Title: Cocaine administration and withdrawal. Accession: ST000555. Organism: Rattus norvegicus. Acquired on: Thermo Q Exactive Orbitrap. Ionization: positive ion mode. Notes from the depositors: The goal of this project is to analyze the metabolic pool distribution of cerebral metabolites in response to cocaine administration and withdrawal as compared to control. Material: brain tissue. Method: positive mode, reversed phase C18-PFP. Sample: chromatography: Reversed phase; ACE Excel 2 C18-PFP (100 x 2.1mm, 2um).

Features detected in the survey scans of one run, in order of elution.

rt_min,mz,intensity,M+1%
5.63,571.3,4.9e4,56
5.63,584.3,4.5e4,-
5.63,694.5,4.5e4,-
5.63,340.5,4.4e4,-
5.63,350.3,4.3e4,-
5.63,325.2,4.2e4,-
5.63,547.4,4.2e4,-
5.63,575.5,4.0e4,-
5.63,564.4,4.0e4,-
5.63,463.2,3.8e4,-
5.63,299.3,3.5e4,-
5.63,907.7,3.5e4,-
5.63,255.2,3.5e4,-
5.64,363.2,5.4e4,-
5.64,600.0,4.5e4,-
5.64,711.2,3.8e4,60
5.64,573.1,3.6e4,-
5.64,585.2,3.5e4,-
5.64,693.4,3.2e4,-
5.65,344.4,8.2e4,-
5.65,709.3,6.1e4,61
5.65,708.3,6.1e4,-
5.65,342.3,4.5e4,-
5.65,356.2,4.0e4,-
5.65,479.0,3.7e4,-
5.65,472.3,3.4e4,-
5.65,459.3,3.4e4,-
5.65,882.7,3.2e4,-
5.65,732.3,3.1e4,-
5.66,682.8,1.0e5,46
5.66,331.2,9.3e4,-
5.66,347.4,6.5e4,-
5.66,505.1,4.3e4,-
5.66,662.9,4.0e4,-
5.66,633.6,3.2e4,-
5.66,327.3,1.3e5,33
5.66,305.3,9.4e4,-
5.66,361.2,4.7e4,-
5.66,613.3,4.6e4,-
5.66,359.3,4.0e4,-
